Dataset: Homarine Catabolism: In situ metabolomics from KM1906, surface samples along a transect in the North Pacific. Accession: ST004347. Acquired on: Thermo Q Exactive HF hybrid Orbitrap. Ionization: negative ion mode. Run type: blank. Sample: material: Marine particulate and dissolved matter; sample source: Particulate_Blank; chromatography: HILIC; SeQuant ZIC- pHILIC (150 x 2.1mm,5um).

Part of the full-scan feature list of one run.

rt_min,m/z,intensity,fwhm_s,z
9.00,316.902,5.8e4,36,-
9.02,84.008,7.2e4,8,-
9.02,192.814,7.2e4,34,-
9.02,439.876,5.8e4,35,-
9.02,189.077,5.1e4,8,-
9.03,209.934,3.9e5,54,-
9.05,287.912,1.7e5,48,1
9.05,93.019,7.8e4,15,-
9.05,173.957,6.5e4,27,-
9.05,190.900,5.6e4,16,-
9.06,80.964,3.2e5,44,-
9.06,214.081,2.7e5,16,-
9.06,93.960,1.1e5,23,-
9.06,335.902,1.1e5,29,-
9.06,146.045,7.2e4,16,-
9.06,227.201,7.0e4,20,-
9.06,336.327,6.5e4,5,-
9.06,116.892,6.5e4,37,-
9.06,72.992,6.0e4,29,-
9.08,288.909,4.2e5,53,-
9.08,94.956,2.2e5,66,-
9.08,212.928,1.3e5,34,-
9.08,234.766,6.7e4,9,-
9.08,212.017,6.6e4,23,-
9.08,112.998,6.5e4,44,-
9.09,336.899,3.2e5,68,1
9.09,154.946,2.2e5,68,-
9.09,137.035,1.1e5,25,-
9.09,212.240,6.2e4,16,-
9.11,211.931,2.0e5,41,-
9.11,233.924,1.1e5,74,-
9.11,201.113,9.4e4,24,-
9.12,114.894,8.2e4,26,-
9.12,121.099,7.5e4,12,-
9.12,174.828,7.1e4,16,-
9.12,167.836,7.0e4,18,-
9.12,114.935,5.3e4,58,-
9.14,434.893,1.1e5,46,-
9.14,234.921,8.6e4,25,-
9.14,338.895,6.1e4,15,-
9.14,207.978,5.6e4,6,-
9.15,132.867,2.1e5,65,-
9.15,440.873,1.3e5,25,-
9.15,159.067,1.1e5,23,-
9.15,81.045,8.3e4,16,-
9.15,96.008,6.2e4,11,-
9.17,315.905,9.1e4,42,-
9.17,82.040,7.4e4,7,-
9.18,114.055,9.6e4,16,-
9.18,247.061,6.0e4,15,-
9.20,190.816,1.5e5,29,-
9.20,268.902,7.2e4,28,-
9.20,84.008,5.5e4,25,-
9.21,366.886,6.9e4,16,-
9.21,93.045,5.6e4,23,-
9.21,205.900,5.1e4,7,-
9.21,356.916,4.8e4,12,-
9.21,87.008,4.5e4,11,-
9.23,289.909,7.2e4,34,-
9.23,379.909,5.5e4,34,-
9.24,132.056,4.2e5,4,-
9.24,107.035,4.1e5,17,-
9.24,131.035,3.1e5,5,-
9.24,72.942,3.0e5,16,-
9.24,130.040,2.9e5,5,-
9.24,157.051,2.2e5,5,-
9.24,120.056,2.1e5,5,-
9.24,214.080,2.0e5,28,-
9.24,118.040,1.7e5,5,-
9.24,171.067,1.6e5,5,-
9.24,105.045,1.4e5,6,-
9.24,150.066,9.1e4,7,-
9.24,132.953,7.6e4,26,-
9.24,144.056,7.6e4,10,-
9.24,173.046,6.6e4,8,-
9.24,336.327,4.8e4,7,-
9.26,130.956,1.9e5,103,-
9.26,140.872,1.3e5,41,-
9.26,210.938,5.6e4,8,-
9.27,311.912,3.7e5,56,-
9.27,138.874,3.6e5,43,-
9.29,188.818,9.3e4,42,-
9.32,61.017,1.9e5,6,-
9.32,212.236,1.1e5,7,-
9.32,334.913,9.2e4,57,-
9.32,170.913,6.1e4,28,-
9.32,130.966,5.1e4,4,-
9.33,313.908,3.4e5,53,-
9.33,338.895,5.9e4,15,-
9.33,436.890,5.6e4,34,-
9.36,275.935,1.1e5,54,-
9.36,257.939,1.0e5,9,-
9.36,163.062,9.2e4,21,-
9.36,124.050,6.7e4,5,-
9.36,95.024,6.0e4,25,-
9.36,90.009,5.7e4,9,-
9.36,433.896,5.0e4,14,-
9.38,211.277,4.7e4,5,-
9.39,333.916,1.6e5,60,-
9.39,188.879,7.7e4,56,-
9.39,93.008,6.9e4,25,-
9.39,147.067,5.7e4,25,-
9.39,125.035,5.7e4,20,-
9.42,74.993,3.2e5,4,-
9.42,96.921,2.2e5,47,-
9.42,214.081,1.5e5,9,-
9.42,134.864,1.4e5,76,-
9.44,61.001,1.0e5,40,-
9.44,186.882,5.8e4,55,-
9.44,87.008,5.4e4,19,-
9.44,208.843,4.8e4,11,-
9.46,380.906,1.1e5,52,-
9.46,133.051,1.1e5,13,-
9.46,189.077,5.2e4,12,-
9.47,74.993,2.6e5,21,-
9.47,278.929,5.1e4,35,-
9.49,260.918,9.3e4,55,-
9.49,82.029,8.7e4,13,-
9.49,396.865,5.0e4,31,-
9.50,276.932,4.1e5,64,-
9.50,257.925,2.5e5,66,-
9.50,364.889,1.0e5,65,-
9.50,215.067,7.1e4,22,-
9.50,168.916,6.7e4,42,-
9.50,293.176,5.4e4,18,-
9.52,195.050,7.2e4,55,-
9.52,227.065,4.7e4,6,-
9.52,174.954,4.5e4,15,-
9.55,61.998,5.6e4,14,-
9.58,175.062,5.1e4,25,-
9.58,247.061,4.8e4,41,-
9.59,259.921,1.7e5,71,-
9.59,98.973,5.1e4,21,-
9.59,194.803,4.7e4,11,-
9.61,234.931,1.1e5,61,-
9.61,310.902,5.9e4,53,-
9.62,141.066,1.9e5,15,-
9.62,113.923,1.3e5,31,-
9.62,328.168,6.7e4,41,-
9.62,283.030,6.2e4,15,-
9.64,252.941,3.0e5,63,-
9.64,277.931,7.9e4,30,-
9.64,292.892,4.8e4,51,-
9.65,132.056,2.4e5,7,-
9.65,171.067,1.1e5,8,-
9.65,212.236,5.4e4,19,-
9.67,251.945,8.2e4,55,-
9.67,61.017,4.8e4,7,-
9.68,185.010,4.6e4,11,-
9.73,188.092,6.8e4,24,-
9.73,110.035,5.7e4,20,-
9.73,66.008,5.2e4,10,-
9.76,253.942,7.3e4,15,-
9.80,124.051,5.7e4,33,-
9.80,125.035,5.3e4,5,-
9.82,414.876,4.8e4,13,-
9.83,206.845,5.4e4,45,-
9.83,110.898,4.7e4,51,-
9.85,214.081,1.2e5,24,-
9.85,61.001,4.6e4,19,-
9.86,128.899,3.2e5,76,-
9.86,132.056,2.4e5,8,-
9.86,130.040,1.9e5,4,-
9.86,254.938,1.4e5,59,-
9.86,118.040,1.3e5,4,-
9.86,131.035,1.1e5,15,-
9.86,105.045,7.1e4,3,-
9.86,90.009,5.2e4,5,-
9.88,126.903,4.2e5,79,-
9.88,74.993,1.5e5,21,-
9.88,155.001,5.8e4,27,-
9.88,61.017,5.1e4,11,-
9.89,200.951,6.3e4,58,-
9.91,130.809,6.3e4,20,-
9.91,97.972,6.1e4,28,-
9.91,128.814,5.8e4,16,-
9.92,61.017,9.5e4,14,-
9.92,130.966,5.1e4,17,-
9.96,197.957,1.9e5,64,-
9.96,227.066,4.7e4,17,-
9.97,93.044,6.0e4,15,-
10.00,212.235,4.5e4,15,-
10.02,199.953,9.1e4,64,-
10.03,74.939,3.0e5,27,-
10.03,227.069,5.7e4,50,-
10.03,693.335,4.6e4,18,-
10.08,835.343,4.5e4,17,-
10.09,96.921,2.2e5,10,-
10.12,692.669,5.8e4,7,-
10.14,145.051,1.5e5,9,-
10.14,122.035,6.3e4,11,-
10.14,93.008,5.1e4,13,-
10.15,214.080,8.4e4,22,-
10.15,236.928,5.7e4,55,-
10.17,74.939,3.6e5,7,-
10.17,65.997,4.8e4,8,-
10.20,96.921,2.1e5,5,-
10.21,248.052,2.8e5,137,-
10.23,93.019,5.6e4,5,-
10.24,108.901,6.6e4,14,-
10.26,74.939,3.3e5,6,-
10.32,76.969,3.0e5,14,-
10.33,127.942,9.4e4,26,-
10.36,227.067,4.8e4,6,-
10.36,676.334,4.7e4,14,-
10.38,123.901,6.7e4,35,-
10.38,587.329,5.6e4,11,-
10.39,217.048,2.6e5,20,-
10.39,643.661,4.7e4,10,-
10.42,604.996,5.0e4,9,-
10.44,219.045,7.6e4,18,-
10.47,377.086,4.8e4,72,-
10.48,697.996,5.9e4,8,-
10.48,731.001,4.7e4,14,-
10.50,227.067,4.7e4,14,-
10.50,112.984,4.5e4,68,-
10.53,130.956,1.6e5,36,-
10.53,444.656,7.5e4,13,-
10.53,167.057,6.7e4,20,-
10.53,804.667,4.5e4,11,-
10.57,125.945,4.1e5,21,-
10.57,132.056,2.9e5,4,-
10.57,107.035,2.5e5,4,-
10.57,130.040,2.1e5,4,-
10.57,145.051,1.9e5,4,-
10.57,131.035,1.8e5,4,-
10.57,120.056,1.6e5,4,-
10.57,157.051,1.5e5,4,-
10.57,118.040,1.3e5,5,-
10.57,171.067,1.3e5,5,-
10.57,133.051,1.3e5,4,-
10.57,121.051,1.2e5,4,-
10.57,134.035,1.1e5,5,-
10.57,148.051,1.1e5,4,-
10.57,159.067,1.0e5,7,-
10.57,91.029,1.0e5,5,-
10.57,92.024,9.9e4,10,-
10.57,136.051,8.6e4,7,-
10.57,186.078,8.6e4,5,-
10.57,163.062,8.3e4,4,-
10.57,105.045,7.7e4,4,-
10.57,198.078,7.6e4,5,-
10.57,93.008,6.8e4,8,-
10.57,147.067,6.5e4,5,-
10.57,150.066,5.4e4,3,-
10.59,728.670,4.7e4,15,-
10.59,675.999,4.6e4,14,-
10.60,106.922,2.6e5,29,-
10.64,214.081,4.9e4,18,-
10.65,116.917,5.3e4,13,-
10.66,749.004,4.6e4,8,-
10.66,838.504,4.6e4,8,-
10.71,173.081,1.0e5,15,-
10.71,482.653,6.7e4,5,-
10.72,764.007,4.7e4,8,-
10.72,360.977,4.6e4,5,-
10.74,819.006,7.8e4,8,-
10.74,705.498,4.6e4,5,-
10.75,590.658,5.7e4,15,-
10.77,106.922,3.3e5,11,-
10.77,550.662,7.8e4,8,-
10.77,644.327,5.1e4,12,-
10.79,83.024,2.4e5,5,-
10.79,107.035,1.8e5,5,-
10.79,122.035,9.4e4,7,-
10.79,65.013,5.9e4,5,-
10.79,159.067,5.7e4,9,-
10.79,107.024,5.3e4,8,-
10.80,545.490,9.4e4,19,-
10.80,679.662,8.3e4,16,-
10.80,425.657,5.7e4,13,-
10.80,275.935,4.9e4,5,-
10.82,543.493,1.6e5,11,-
10.82,799.341,7.1e4,18,-
10.83,606.328,1.1e5,19,-
10.83,571.991,1.1e5,12,-
10.83,703.501,8.9e4,10,-
10.83,873.339,6.5e4,12,-
10.83,650.498,6.2e4,16,-
10.85,542.494,1.3e5,16,-
10.85,492.487,1.2e5,25,-
10.85,819.671,1.1e5,14,-
10.85,836.342,9.0e4,13,-
10.85,428.985,8.2e4,28,-
10.85,768.664,7.7e4,17,-
10.85,757.502,7.2e4,13,-
10.85,570.327,5.4e4,18,-
10.86,332.479,1.2e5,27,-
10.86,93.019,7.2e4,8,-
10.88,838.672,3.1e5,22,-
10.88,435.489,2.2e5,22,-
10.88,802.671,1.8e5,8,1
10.88,800.674,1.7e5,13,-
10.88,834.012,1.4e5,18,-
10.88,677.665,1.4e5,14,-
10.88,409.320,7.8e4,16,-
10.88,729.004,6.9e4,32,3
10.88,702.501,6.7e4,14,-
10.88,833.345,5.9e4,6,-
10.89,836.009,4.3e5,21,1
10.89,694.001,4.0e5,15,-
10.89,408.988,2.5e5,22,-
10.89,596.496,2.4e5,22,-
10.89,491.488,1.9e5,13,-
10.89,302.981,1.7e5,23,-
10.89,678.997,1.7e5,8,-
10.89,595.498,1.7e5,17,-
10.89,570.993,1.6e5,22,-
10.89,783.671,1.6e5,14,-
10.89,840.668,1.6e5,11,-
10.89,594.499,1.5e5,19,-
10.89,544.491,1.5e5,15,-
10.89,604.997,1.4e5,10,-
10.89,145.051,1.4e5,8,-
10.89,481.323,1.2e5,13,-
10.89,766.669,1.2e5,16,-
10.89,496.993,1.0e5,14,-
10.89,541.495,1.0e5,17,-
10.89,446.653,1.0e5,12,-
10.89,148.051,9.3e4,6,-
10.89,130.040,8.1e4,8,-
10.89,120.056,7.7e4,13,-
10.89,732.665,7.5e4,13,-
10.89,426.323,6.9e4,17,-
10.89,227.069,6.9e4,23,-
10.89,874.671,6.6e4,7,-
10.89,589.990,6.4e4,6,-
10.89,333.477,6.1e4,17,-
10.90,108.919,3.8e5,32,-
10.90,840.003,3.7e5,16,1
10.90,839.338,3.3e5,11,1
10.90,358.980,2.6e5,22,-
10.90,411.983,2.4e5,27,-
10.90,621.999,2.3e5,20,-
10.90,802.005,1.9e5,10,-
10.90,438.485,1.5e5,13,-
10.90,732.000,1.5e5,17,-
10.90,730.668,1.4e5,10,-
10.90,110.916,1.4e5,32,-
10.90,755.505,1.3e5,4,1
10.90,620.002,1.3e5,4,-
10.90,623.330,1.1e5,15,-
10.90,838.337,1.0e5,13,-
10.90,781.674,1.0e5,12,3
10.90,553.990,9.1e4,11,-
10.90,765.338,8.6e4,11,-
10.90,493.485,8.3e4,17,-
10.90,874.005,7.8e4,4,-
10.90,821.668,7.7e4,17,-
10.90,705.497,7.3e4,13,-
10.90,304.978,6.9e4,16,-
10.90,566.999,6.3e4,23,-
10.90,307.974,5.7e4,14,-
10.90,429.651,5.6e4,12,-
10.92,355.984,4.6e5,29,-
10.92,836.675,3.5e5,22,3
10.92,623.996,3.5e5,24,1
10.92,299.985,2.8e5,32,-
10.92,693.336,2.6e5,22,1
10.92,384.483,2.3e5,17,-
10.92,640.998,2.2e5,16,-
10.92,597.495,2.1e5,22,-
10.92,784.337,2.0e5,9,-
10.92,587.328,1.6e5,5,-
10.92,768.000,1.3e5,12,-
10.92,785.668,1.2e5,15,3
10.92,622.664,1.1e5,20,-
10.92,661.995,1.1e5,13,-
10.92,731.334,1.1e5,12,-
10.92,800.008,1.1e5,15,-
10.92,567.997,1.0e5,22,-
10.92,588.660,9.8e4,11,-
10.92,821.004,9.6e4,22,-
10.92,704.500,9.2e4,6,-
10.92,767.335,8.7e4,22,-
10.92,425.657,7.5e4,8,-
10.92,644.326,7.1e4,5,-
10.92,651.496,6.5e4,22,-
10.92,254.939,6.3e4,5,-
10.92,546.488,4.9e4,27,-
10.94,328.484,4.5e5,29,-
10.94,330.481,4.4e5,31,-
10.94,383.485,2.9e5,22,-
10.94,436.488,2.5e5,18,-
10.94,410.985,2.2e5,22,-
10.94,801.340,1.9e5,14,-
10.94,434.491,1.8e5,19,-
10.94,658.000,1.4e5,20,-
10.94,464.320,1.3e5,5,-
10.94,837.505,1.3e5,11,1
10.94,820.337,1.3e5,8,-
10.94,519.986,1.3e5,10,-
10.94,466.983,1.2e5,11,-
10.94,587.995,1.2e5,9,-
10.94,250.049,1.2e5,124,-
10.94,215.032,1.1e5,30,-
10.94,621.000,1.1e5,19,-
10.94,443.990,1.0e5,9,-
10.94,276.479,1.0e5,17,-
10.94,766.003,9.9e4,14,-
